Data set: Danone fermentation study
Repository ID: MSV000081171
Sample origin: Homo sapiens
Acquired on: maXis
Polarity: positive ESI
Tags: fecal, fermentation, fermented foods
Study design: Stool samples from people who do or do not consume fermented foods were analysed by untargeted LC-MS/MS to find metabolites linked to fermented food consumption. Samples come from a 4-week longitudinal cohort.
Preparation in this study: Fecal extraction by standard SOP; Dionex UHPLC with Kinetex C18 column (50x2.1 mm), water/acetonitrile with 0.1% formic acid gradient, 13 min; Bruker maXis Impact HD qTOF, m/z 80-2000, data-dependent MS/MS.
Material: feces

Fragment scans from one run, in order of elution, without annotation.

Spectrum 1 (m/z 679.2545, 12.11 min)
above 30% of base peak: m/z 365.1364; 337.1062
10-30%: m/z 366.1439; 91.0125; 105.0310
below 10%: m/z 582.7021; 338.1130; 602.6568; 648.0200; 365.0294; 419.7796; 337.0687; 600.8940; 546.4964; 485.0705; 629.0414; 339.1457; 634.8723; 595.2693; 602.9302; 614.3922; 628.8019

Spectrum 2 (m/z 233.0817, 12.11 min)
above 30% of base peak: m/z 233.0787
10-30%: m/z 209.0646; 105.0318; 197.0137; 170.9118
below 10%: m/z 215.0270; 127.9743; 211.9291; 204.0471; 129.0709; 218.0730; 214.0881; 155.0395; 210.9442

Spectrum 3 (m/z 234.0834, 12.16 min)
above 30% of base peak: m/z 211.9429; 193.9310; 234.0860; 212.9452; 188.9190; 227.9605; 181.0355; 182.9876
10-30%: m/z 161.9914; 170.9096; 117.0002; 194.9989; 122.0307; 179.1087; 212.9811; 118.9150

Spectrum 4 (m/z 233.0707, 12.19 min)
above 30% of base peak: m/z 197.0106; 215.0254; 105.0349; 106.0358; 210.9301; 193.9310; 195.9186; 218.0635; 150.9411; 119.0832; 190.9662; 212.9519; 170.9125; 188.9218; 186.9250
10-30%: m/z 191.9042

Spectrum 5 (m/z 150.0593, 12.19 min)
above 30% of base peak: m/z 105.0348
10-30%: m/z 106.9332; 131.9988; 133.0030
below 10%: m/z 114.9777

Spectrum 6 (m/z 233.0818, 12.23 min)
above 30% of base peak: m/z 211.9423; 105.0317; 215.0277; 204.2275; 210.9297; 218.0729; 209.0751; 202.0367; 226.9814; 200.0571; 171.9330; 84.0888; 170.9128; 176.9829; 206.9316; 227.0275; 202.8808; 151.9859
10-30%: m/z 192.9219; 162.8941; 205.0116; 209.9386

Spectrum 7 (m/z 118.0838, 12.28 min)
above 30% of base peak: m/z 118.0874
10-30%: m/z 104.0221

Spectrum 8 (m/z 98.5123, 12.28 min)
above 30% of base peak: m/z 87.0080; 96.0109; 86.0078

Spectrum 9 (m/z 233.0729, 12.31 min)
above 30% of base peak: m/z 105.0304; 209.1438; 193.9292; 211.9372; 180.9119; 183.0001; 186.9448; 200.0001; 160.9954; 149.9570; 194.9453; 209.0343; 191.9679; 218.0700; 228.9574; 155.1068; 204.9506; 215.0226; 227.0204
10-30%: m/z 179.0035; 189.0371

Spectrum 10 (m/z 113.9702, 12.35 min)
above 30% of base peak: m/z 90.9479
10-30%: m/z 108.9598; 100.9434
below 10%: m/z 86.0570; 101.9485

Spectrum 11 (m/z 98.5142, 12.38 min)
above 30% of base peak: m/z 96.0097; 87.0053
10-30%: m/z 90.9365; 97.0037; 86.0046

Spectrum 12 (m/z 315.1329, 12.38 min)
above 30% of base peak: m/z 149.0598
10-30%: m/z 150.0646; 105.0333

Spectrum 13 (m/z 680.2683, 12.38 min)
above 30% of base peak: m/z 365.1350; 337.1053; 366.1346
10-30%: m/z 122.1295; 298.8602
below 10%: m/z 338.0933; 619.8757; 536.4456; 609.4468; 478.7426; 504.7201; 125.9742; 472.3097; 243.1015; 396.9647; 399.0719; 569.2706; 648.6406; 654.0381; 105.0294; 324.8806; 155.0257

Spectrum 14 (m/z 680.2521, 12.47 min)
above 30% of base peak: m/z 365.1360; 337.1041
10-30%: m/z 366.1443
below 10%: m/z 433.0528; 465.5004; 547.1307; 600.9782; 531.0430; 609.8090; 639.6544; 647.9508; 363.0068; 529.6502; 580.1426; 667.4935; 589.5046; 625.4483; 634.9581; 369.7123; 406.9550; 555.8839; 586.1700

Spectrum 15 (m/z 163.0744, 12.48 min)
above 30% of base peak: m/z 163.0771; 105.0317
10-30%: m/z 132.0346
below 10%: m/z 91.0474

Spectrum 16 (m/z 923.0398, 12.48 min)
above 30% of base peak: m/z 677.9771; 789.9900; 565.9617
10-30%: m/z 247.9325; 321.9293; 453.9468; 790.9933; 808.0001; 339.9355; 545.9598; 678.9678; 256.9684; 342.9299; 185.9473; 433.9435; 655.9779
below 10%: m/z 229.9243; 238.9583; 249.9266; 543.9626; 319.9275; 265.9452

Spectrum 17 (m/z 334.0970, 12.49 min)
above 30% of base peak: m/z 149.0595
10-30%: m/z 150.0644; 105.0318
below 10%: m/z 330.8468; 311.7697; 221.9205; 294.8884; 268.9023; 330.8854; 296.8852; 286.9000; 250.8763; 308.9137; 233.0826; 249.0579; 285.0212; 151.0509; 258.0305; 312.8395; 126.9876; 313.8928; 248.9011

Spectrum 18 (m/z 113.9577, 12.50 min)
above 30% of base peak: m/z 90.9469
10-30%: m/z 108.9573; 100.9429; 99.0063

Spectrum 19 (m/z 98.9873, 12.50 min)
above 30% of base peak: m/z 98.9835
10-30%: m/z 87.0039; 96.0094

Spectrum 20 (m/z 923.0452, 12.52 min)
above 30% of base peak: m/z 677.9789; 789.9919; 565.9626
10-30%: m/z 790.9910; 247.9335; 321.9343; 453.9458; 675.9892; 339.9442
below 10%: m/z 451.9603; 341.9337; 185.9474; 678.9847; 433.9496; 319.9355; 543.9622; 268.9197; 655.9752; 267.0104; 250.9114; 566.9528; 563.9667

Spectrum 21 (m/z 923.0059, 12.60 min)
above 30% of base peak: m/z 923.0150; 789.9955; 677.9777
10-30%: m/z 321.9315; 565.9659; 247.9344; 790.9916; 319.9337
below 10%: m/z 678.9767; 545.9599; 453.9488; 229.9219; 266.9260; 236.9589; 433.9377; 175.9874; 299.9260; 245.9419; 566.9650; 658.9771; 248.9190; 431.9475

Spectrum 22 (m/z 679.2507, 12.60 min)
above 30% of base peak: m/z 365.1379; 337.1006; 366.1472
10-30%: m/z 616.9471; 256.0832; 338.1064; 460.7046; 585.7031; 322.8722; 424.6935; 431.8279
below 10%: m/z 453.7420; 580.7859; 106.0274; 164.0759; 364.8093; 477.9257; 521.0039; 589.6912; 596.6803; 341.2326; 367.1407

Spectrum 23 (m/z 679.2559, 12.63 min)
above 30% of base peak: m/z 365.1348; 337.1057
10-30%: m/z 338.1082; 366.1418
below 10%: m/z 267.0958; 489.2619; 164.0777; 471.7007; 534.4733; 424.2491; 574.7683; 372.9126; 490.8362; 641.8015; 149.0634; 186.0741; 488.7867; 529.7983; 500.8130; 602.3422; 614.7761; 646.4928

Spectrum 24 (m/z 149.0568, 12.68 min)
above 30% of base peak: m/z 149.0607
10-30%: m/z 105.0326
below 10%: m/z 131.0812; 123.1189; 104.0103; 122.0232

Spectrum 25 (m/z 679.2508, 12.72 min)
above 30% of base peak: m/z 365.1363; 337.1071
10-30%: m/z 366.1365; 338.1151
below 10%: m/z 233.0845; 432.8089; 517.4692; 468.2907; 429.7321; 512.7759; 547.8456; 367.1459; 519.0649; 604.4853; 666.7644; 622.2892; 625.3017; 607.5366; 336.9596; 507.3912; 556.7122; 493.7520

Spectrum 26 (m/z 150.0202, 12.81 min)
above 30% of base peak: m/z 105.0337; 106.0379
10-30%: m/z 128.0127; 131.9962
below 10%: m/z 131.9293; 131.9739; 146.0238

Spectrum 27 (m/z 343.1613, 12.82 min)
above 30% of base peak: m/z 163.0754; 105.0342
10-30%: m/z 164.0774
below 10%: m/z 149.0616; 221.9592; 105.0166; 333.1334; 283.0298; 316.9196; 232.9366; 261.0185; 302.8835; 195.0093; 320.3577; 273.1879; 316.9673; 281.0012; 300.9098

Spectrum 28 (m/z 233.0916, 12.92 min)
above 30% of base peak: m/z 105.0339; 216.0271; 210.9494; 218.0525; 176.9316; 202.9396; 84.9548; 197.0133; 179.0081; 202.0798; 209.0605; 191.0522; 215.0191; 209.9599
10-30%: m/z 200.0147

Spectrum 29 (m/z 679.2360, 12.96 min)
above 30% of base peak: m/z 365.1371
10-30%: m/z 337.1060; 366.1352; 338.1053
below 10%: m/z 585.6419; 635.7194; 526.1512; 442.7615; 361.8765; 140.0275; 612.6994; 186.9969; 337.0348; 572.0138; 151.0060; 511.4248; 658.7015; 198.9893; 367.1395; 369.7742; 618.6780; 634.9606

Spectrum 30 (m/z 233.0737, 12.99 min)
above 30% of base peak: m/z 215.0204; 218.0367; 203.9304; 197.0129; 193.9394; 209.0647; 149.9831; 152.0782; 105.0686; 216.0276; 180.0065; 209.0406; 163.0755; 142.9686; 206.8887; 209.0211; 179.0036; 106.9014; 210.9323; 228.9109

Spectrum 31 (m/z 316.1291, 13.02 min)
above 30% of base peak: m/z 149.0602
10-30%: m/z 105.0321; 150.0625
